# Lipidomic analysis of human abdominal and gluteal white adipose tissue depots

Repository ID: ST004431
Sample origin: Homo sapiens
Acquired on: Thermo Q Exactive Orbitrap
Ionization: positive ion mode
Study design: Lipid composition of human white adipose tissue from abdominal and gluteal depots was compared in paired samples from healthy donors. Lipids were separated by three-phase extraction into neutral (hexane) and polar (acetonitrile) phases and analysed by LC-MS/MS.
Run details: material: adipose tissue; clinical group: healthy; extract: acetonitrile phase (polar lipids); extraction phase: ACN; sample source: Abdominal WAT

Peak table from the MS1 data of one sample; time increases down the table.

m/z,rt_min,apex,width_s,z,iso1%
744.171,12.20,3.3e5,13,1,69
800.559,12.20,2.6e5,11,-,-
814.496,12.20,2.2e5,11,-,-
932.498,12.20,2.1e5,11,-,-
822.636,12.20,1.5e5,51,1,61
266.173,12.20,1.5e5,213,-,-
682.365,12.20,1.3e5,132,-,-
696.580,12.20,1.1e5,75,-,-
701.534,12.20,1.0e5,21,-,-
257.100,12.20,8.8e4,94,-,-
446.349,12.20,7.4e4,97,-,-
375.322,12.20,7.3e4,94,-,-
483.342,12.20,7.0e4,45,-,-
308.280,12.20,6.9e4,40,-,-
651.336,12.20,6.6e4,24,-,-
371.327,12.20,6.6e4,19,-,-
453.442,12.25,2.1e5,11,-,-
464.375,12.25,1.2e5,137,-,-
696.651,12.25,1.1e5,13,-,-
362.291,12.25,7.4e4,416,-,-
315.254,12.25,6.4e4,27,-,-
676.525,12.34,1.3e5,29,-,-
700.575,12.34,1.1e5,43,-,-
782.487,12.34,7.1e4,146,-,-
457.274,12.34,7.0e4,41,-,-
641.513,12.38,4.0e5,13,1,45
732.591,12.38,1.3e5,22,1,45
259.191,12.38,6.4e4,16,-,-
414.184,12.43,8.1e4,528,-,-
299.222,12.43,7.0e4,62,-,-
571.933,12.43,6.6e4,76,-,-
796.586,12.47,3.1e5,14,-,-
626.537,12.47,2.8e5,24,1,44
574.542,12.47,1.3e5,16,-,-
605.477,12.52,4.5e5,16,1,36
840.511,12.52,3.1e5,14,-,-
631.493,12.52,2.1e5,16,-,-
621.451,12.52,1.4e5,22,-,-
593.945,12.52,6.9e4,68,-,-
261.093,12.52,6.2e4,40,-,-
939.764,12.56,3.5e5,14,-,-
774.630,12.56,2.6e5,19,-,-
408.231,12.56,9.9e4,288,-,-
312.254,12.56,8.7e4,847,-,-
833.652,12.61,3.4e5,24,1,53
577.481,12.61,7.6e4,11,-,-
314.278,12.61,7.3e4,25,-,-
401.218,12.61,5.9e4,22,-,-
788.677,12.65,2.4e5,19,-,-
968.711,12.65,1.7e5,14,1,61
908.790,12.65,1.2e5,14,-,-
781.984,12.65,9.3e4,203,-,-
356.910,12.65,7.8e4,361,-,-
432.333,12.65,7.1e4,24,-,-
475.311,12.65,5.9e4,35,-,-
942.697,12.70,4.8e5,13,1,63
778.575,12.70,3.7e5,16,-,-
946.575,12.70,1.8e5,16,1,59
895.577,12.70,1.5e5,19,-,-
826.574,12.70,1.5e5,19,-,-
868.558,12.70,1.2e5,19,-,-
772.587,12.70,1.2e5,40,-,-
724.610,12.70,7.2e4,32,-,-
551.504,12.70,6.5e4,27,-,-
788.557,12.74,2.9e5,13,-,-
551.552,12.74,1.3e5,11,-,-
689.534,12.74,1.2e5,54,1,69
684.578,12.74,1.1e5,57,-,-
1014.562,12.74,8.8e4,13,-,-
724.969,12.79,6.7e4,11,-,-
798.540,12.83,2.8e5,14,1,60
837.621,12.83,7.0e4,11,-,-
363.228,12.83,6.1e4,70,-,-
922.292,12.88,4.4e5,11,1,93
798.637,12.88,2.6e5,30,1,51
609.595,12.92,1.4e5,11,-,-
306.852,12.92,7.4e4,157,-,-
716.561,12.97,4.7e5,16,1,54
858.522,12.97,1.9e5,11,-,-
712.610,12.97,1.0e5,124,-,-
849.609,12.97,9.4e4,11,-,-
823.760,12.97,7.2e4,62,-,-
878.745,12.97,7.0e4,19,-,-
738.623,12.97,6.0e4,16,-,-
918.697,13.01,2.6e5,11,-,-
875.624,13.01,9.8e4,16,-,-
459.303,13.06,6.0e4,151,-,-
714.590,13.10,1.7e5,19,1,40
614.537,13.10,1.4e5,19,-,-
619.492,13.10,1.3e5,35,-,-
475.416,13.15,3.8e5,11,-,-
776.618,13.15,2.9e5,24,1,52
419.353,13.15,1.5e5,13,-,-
772.545,13.15,1.4e5,447,-,-
306.243,13.15,6.2e4,266,-,-
492.886,13.15,5.9e4,24,-,-
728.518,13.19,2.3e5,525,-,-
802.575,13.19,1.3e5,11,-,-
505.391,13.19,6.8e4,27,-,-
831.697,13.23,1.2e5,19,-,-
